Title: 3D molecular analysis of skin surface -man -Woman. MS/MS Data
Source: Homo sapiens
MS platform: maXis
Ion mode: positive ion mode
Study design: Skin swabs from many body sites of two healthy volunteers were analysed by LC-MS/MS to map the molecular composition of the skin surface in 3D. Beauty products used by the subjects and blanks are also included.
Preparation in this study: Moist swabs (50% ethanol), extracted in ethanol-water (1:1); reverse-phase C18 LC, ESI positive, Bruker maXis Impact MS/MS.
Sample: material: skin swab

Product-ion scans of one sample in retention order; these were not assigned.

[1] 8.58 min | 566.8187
strong (>30%): 135.004 158.966 184.896 208.988 226.953 269.988 362.925 389.208 430.920 431.918 481.280 497.191 497.373 498.888 564.860 565.117 565.219
medium (5-30%): 363.934 500.872 528.339 532.849 563.541

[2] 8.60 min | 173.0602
strong (>30%): 110.951 128.111 141.186 150.927 159.103 164.973 171.065

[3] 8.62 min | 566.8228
strong (>30%): 226.953 532.854
medium (5-30%): 213.073 227.961 233.942 260.946 270.977 294.935 295.941 297.288 312.319 337.232 340.962 362.928 381.296 427.480 430.906 432.870 436.451 498.893 527.037 565.206

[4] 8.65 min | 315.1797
strong (>30%): 143.815 184.894 199.119 245.106 254.084 254.246 274.876 307.820 313.208
medium (5-30%): 270.260 293.764 310.805

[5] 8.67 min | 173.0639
strong (>30%): 113.059 125.133 144.090 146.096 158.099 171.091

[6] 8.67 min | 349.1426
strong (>30%): 94.062 95.092 135.005 142.124 145.001 192.935 218.175 307.269 331.254 347.171 347.248
medium (5-30%): 110.099

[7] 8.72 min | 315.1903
strong (>30%): 97.005 107.012 188.895 202.778 257.180 266.712 287.202 289.963 290.774 307.848 312.091 313.214
medium (5-30%): 240.180 313.287

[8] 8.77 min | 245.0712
strong (>30%): 135.001 172.087 213.264 221.135 224.069 228.144

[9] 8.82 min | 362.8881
strong (>30%): 226.953
medium (5-30%): 158.966 184.886 213.032 294.928 314.803 319.282 360.318 361.113 361.149 361.191 361.278

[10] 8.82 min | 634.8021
strong (>30%): 135.008 141.863 158.965 171.962 226.950 270.983 281.147 289.946 362.926 430.918 491.308 497.010 520.928 564.359 569.837 587.327 631.427 632.434
medium (5-30%): 182.090 304.905 343.941 546.133

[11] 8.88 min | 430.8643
strong (>30%): 226.953 429.313
medium (5-30%): 128.953 158.956 158.976 181.026 243.017 243.119 273.131 277.933 293.994 294.932 319.052 362.922 365.402 371.164 382.871 424.482 428.300 429.219 429.260 429.347

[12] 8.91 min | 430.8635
strong (>30%): 158.965 226.954 294.937 311.296 429.311
medium (5-30%): 136.967 180.093 220.931 245.062 260.934 331.051 362.935 363.172 363.919 411.355 415.125 423.687 423.728 428.303 428.427 429.173
weak (<5%): 406.417

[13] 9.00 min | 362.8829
strong (>30%): 226.955 227.036 361.168
medium (5-30%): 103.109 115.978 145.839 158.966 212.835 237.109 243.159 270.984 305.159 345.108 356.397 361.044 361.108 361.142 361.237

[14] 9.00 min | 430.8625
strong (>30%): 226.953 429.318
medium (5-30%): 158.964 228.953 294.954 297.103 320.143 381.253 383.947 411.161 413.343 428.299 429.177 429.358
weak (<5%): 335.079

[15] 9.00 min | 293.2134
strong (>30%): 158.967 160.135
medium (5-30%): 100.080 104.880 112.109 130.130 142.132 159.979 161.138 161.205 173.088 194.069 226.945 253.175 270.044 273.220 274.220 290.679 291.684
weak (<5%): 161.164 275.219

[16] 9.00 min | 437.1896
strong (>30%): 201.081 224.006 252.877 315.005 367.191 371.164 374.927 431.915 435.263
medium (5-30%): 354.731

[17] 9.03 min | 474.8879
strong (>30%): 222.143 270.979 473.194 473.339
medium (5-30%): 101.088 135.008 189.019 203.000 226.955 265.949 269.972 296.102 304.974 336.919 390.034 404.890 417.215 419.234 435.374 441.253 441.776 447.427

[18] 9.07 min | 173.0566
strong (>30%): 94.087 112.955 128.833 130.967 144.085 148.977 157.080 160.115
medium (5-30%): 147.830

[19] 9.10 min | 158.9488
strong (>30%): 118.068 125.840 145.078 146.084 157.047

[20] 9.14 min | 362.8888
strong (>30%): 133.098 158.967 226.953 295.096 361.146
medium (5-30%): 90.984 135.003 159.845 227.973 228.962 258.106 275.087 293.130 315.206 333.663 361.009 361.115 361.217 361.266 361.342

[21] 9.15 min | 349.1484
strong (>30%): 173.078 261.129 262.949 292.820 307.261 308.249 310.163 318.948 345.064 347.048 347.085 347.161 347.248
medium (5-30%): 132.001

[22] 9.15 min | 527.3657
strong (>30%): 128.953 132.986 270.980 312.340 320.866 339.167 342.798 354.007 393.207 394.910 496.318 524.285 525.210 525.286
medium (5-30%): 226.952 312.734 321.876 349.197 354.082 515.763 524.431 525.370

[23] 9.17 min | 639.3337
strong (>30%): 127.044 171.060 185.888 199.982 200.980 266.924 272.111 274.150 283.263 287.147 311.314 336.983 382.987 433.065 433.972 457.880 502.883 533.070 553.309 569.314 611.200 635.890

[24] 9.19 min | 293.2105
strong (>30%): 160.137
medium (5-30%): 90.981 116.150 117.119 140.108 142.126 143.148 158.119 158.967 159.162 159.871 161.137 162.146 172.118 185.945 226.954 227.955 273.219 274.210 291.120 291.159 293.215

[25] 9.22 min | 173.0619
strong (>30%): 97.099 134.082 145.981 150.975 171.094 171.138
medium (5-30%): 158.094

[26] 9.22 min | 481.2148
strong (>30%): 216.918 226.949 241.919 272.075 286.959 288.927 343.063 349.160 358.974 411.112 411.302 433.251 435.175 435.212 441.319 442.294 458.685 478.233 478.277 478.325 479.228 479.275

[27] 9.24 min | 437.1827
strong (>30%): 135.008 184.879 184.889 216.939 268.956 300.987 301.969 304.085 320.859 334.172 359.004 369.188 370.267 371.052 371.163 406.317 435.218 435.291
medium (5-30%): 367.271

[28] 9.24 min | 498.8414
strong (>30%): 158.967 226.952 294.936 362.928 430.910 497.235 497.316
medium (5-30%): 92.125 99.935 207.954 212.092 227.958 270.977 296.859 343.930 362.417 428.229 431.916 455.295 495.122 496.823 497.196

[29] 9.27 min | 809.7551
strong (>30%): 209.043 226.954 265.956 268.963 270.977 315.998 341.885 381.938 401.944 430.911 450.007 610.938 629.898 637.015 717.226 738.939 740.839 748.409 775.876 807.521 807.659 808.072

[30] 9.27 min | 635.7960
strong (>30%): 215.093 226.952 311.305 362.926 430.919 431.749 633.423
medium (5-30%): 185.896 283.276 284.842 331.174 363.926 390.914 428.937 431.927 498.882 503.325 537.494 553.280 632.197 632.442 632.477

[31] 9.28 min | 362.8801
strong (>30%): 158.965 216.921 226.952 361.109 361.177
medium (5-30%): 135.001 159.868 160.848 194.968 206.965 217.904 231.238 274.984 289.096 319.246 361.213 361.365

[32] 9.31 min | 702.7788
strong (>30%): 226.951 315.004 566.883 698.525 699.031 699.523
medium (5-30%): 135.006 140.006 158.965 161.020 220.000 313.301 362.911 430.914 433.155 556.862 566.833 567.895 569.860 657.355 678.766 700.039

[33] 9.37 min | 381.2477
strong (>30%): 135.008 226.953 243.019 243.940 245.116 270.977 311.929 315.005 315.112 315.163 378.142 379.203 379.329
medium (5-30%): 236.992 294.931 315.234

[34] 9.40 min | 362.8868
strong (>30%): 226.952
medium (5-30%): 139.155 158.969 179.924 253.241 294.933 301.215 320.895 360.023 361.054 361.122 361.147 361.255
weak (<5%): 160.964

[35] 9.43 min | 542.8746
strong (>30%): 135.005 200.952 202.994 268.973 270.980 325.937 409.972 434.267 458.943 473.880 473.971 474.945 476.952 477.273 501.301 510.417 539.268 540.271 540.341 540.862 541.255 541.343

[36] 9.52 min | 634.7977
strong (>30%): 135.005 158.959 184.894 226.955 228.960 294.946 362.923 363.933 404.818 413.448 430.909 435.176 437.183 452.904 474.937 475.957 482.295 498.905 502.009 614.580 618.484 631.113

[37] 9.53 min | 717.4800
strong (>30%): 156.998 158.974 187.098 226.953 270.970 313.310 320.859 337.290 348.767 358.990 407.309 435.321 493.353 522.374 522.897 578.961 628.591 668.448 692.115 692.581 714.458 715.563

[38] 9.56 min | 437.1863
strong (>30%): 96.072 104.008 128.964 165.014 216.918 220.131 270.971 289.141 304.973 357.066 369.261 369.884 371.992 390.183 392.896 398.299 410.375 424.002 434.192 435.126 435.362
medium (5-30%): 435.661

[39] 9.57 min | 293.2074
strong (>30%): 160.136
medium (5-30%): 98.099 104.117 114.130 140.107 142.123 143.126 158.808 158.966 161.141 162.138 164.008 226.955 251.127 273.220 275.235 291.140
weak (<5%): 160.974 165.894 197.027

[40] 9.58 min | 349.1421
strong (>30%): 129.992 160.132 210.077 218.177 263.159 282.142 302.038 303.152 314.200 337.253 347.160

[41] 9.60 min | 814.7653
strong (>30%): 158.964 226.954 265.969 270.976 294.952 495.148 515.903 560.757 610.906 678.905 683.570 716.512 730.052 746.920 747.886 779.872 790.344 790.914 794.865 811.532 811.779 812.982

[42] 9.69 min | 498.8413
strong (>30%): 226.954
medium (5-30%): 135.121 158.961 223.099 225.767 234.902 252.883 270.984 292.916 298.022 305.165 362.922 363.934 408.860 430.927 463.276 463.763 495.565 496.261 496.314 497.250 497.289

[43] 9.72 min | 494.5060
strong (>30%): 226.951 362.925 424.151
medium (5-30%): 134.934 135.006 158.966 172.856 270.316 270.982 315.200 343.138 354.098 355.958 357.092 358.986 430.923 435.384 469.312 491.292 492.147 492.240 494.503

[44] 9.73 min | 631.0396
strong (>30%): 108.069 362.924 430.907 628.389
medium (5-30%): 79.967 158.964 172.038 220.920 226.231 226.959 236.929 277.042 294.944 363.947 367.707 419.227 530.607 561.999 565.430 628.356 628.872 629.271

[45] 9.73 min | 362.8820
strong (>30%): 88.029 158.967 226.954 228.960 361.054
medium (5-30%): 161.071 227.956 296.359 361.109 361.139 361.218

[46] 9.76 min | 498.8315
strong (>30%): 158.967 226.953 362.925 430.917 432.942 495.558 497.273
medium (5-30%): 88.869 90.983 135.006 147.000 227.976 228.951 294.944 295.942 305.173 321.313 468.292 472.431 496.273 496.309 497.237

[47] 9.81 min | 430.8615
strong (>30%): 226.953
medium (5-30%): 90.912 157.937 158.968 162.017 184.886 205.006 212.971 227.956 228.952 288.107 294.938 301.126 362.926 363.017 363.927 364.987 371.160 387.065 428.283 428.745 429.319

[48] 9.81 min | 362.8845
strong (>30%): 158.963 226.954 361.118
medium (5-30%): 84.983 90.981 92.127 159.967 203.192 228.954 281.267 289.131 321.305 360.160 361.144 361.286
weak (<5%): 227.964

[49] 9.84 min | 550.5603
strong (>30%): 158.964 213.983 226.980 241.033 270.981 299.003 355.781 357.856 381.296 417.944 426.062 454.002 480.780 481.264 503.228 504.264 534.478 544.735 547.307 547.375 547.402 548.877

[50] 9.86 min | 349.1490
strong (>30%): 88.909 142.124 144.999 160.132 218.178 247.117 278.076 282.949 308.278 315.800 333.381 347.158
medium (5-30%): 346.096

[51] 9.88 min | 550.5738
strong (>30%): 217.065 226.956 271.161 284.960 292.957 298.274 344.924 362.929 363.176 415.356 417.907 423.933 467.142 481.260 482.267 496.044 503.245 503.875 519.322 535.311 546.399 548.601

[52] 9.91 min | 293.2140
strong (>30%): 160.135
medium (5-30%): 103.099 140.112 142.126 158.117 158.966 160.103 161.142 184.886 199.044 216.860 226.952 245.852 246.061 273.216 274.219 291.140
weak (<5%): 270.042

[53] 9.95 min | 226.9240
strong (>30%): 158.965 160.988 183.107
medium (5-30%): 90.983 104.954 143.956 158.997 161.015 169.083 178.819 182.094 184.984 197.103 198.116 204.024 209.129 225.212

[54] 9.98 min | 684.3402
strong (>30%): 76.969 127.046 135.001 163.001 226.947 244.126 264.828 270.978 305.159 331.175 362.915 393.208 435.221 460.854 470.931 483.949 502.870 566.902 597.325 599.227 615.420 667.559

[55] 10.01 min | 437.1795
strong (>30%): 139.043 270.984 300.985 320.864 349.768 357.239 371.161 421.209 434.380 434.757 435.237 435.351
medium (5-30%): 367.799

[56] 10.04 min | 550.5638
strong (>30%): 141.920 192.907 209.046 217.992 227.130 250.869 281.992 286.949 301.945 371.179 373.172 395.904 439.858 481.290 482.811 507.912 512.308 548.331 548.396 548.615
medium (5-30%): 397.402 544.410

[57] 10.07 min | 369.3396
strong (>30%): 324.325
medium (5-30%): 142.844 151.958 172.004 174.939 202.017 203.181 205.129 207.877 227.814 229.195 234.897 237.070 283.250 284.863 299.158 307.769 351.336 352.202 362.434 367.165 367.352

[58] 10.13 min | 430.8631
strong (>30%): 226.952
medium (5-30%): 150.024 158.968 200.039 215.914 217.050 227.964 228.961 288.073 294.957 362.933 367.287 393.208 397.739 429.234 429.317
weak (<5%): 367.325
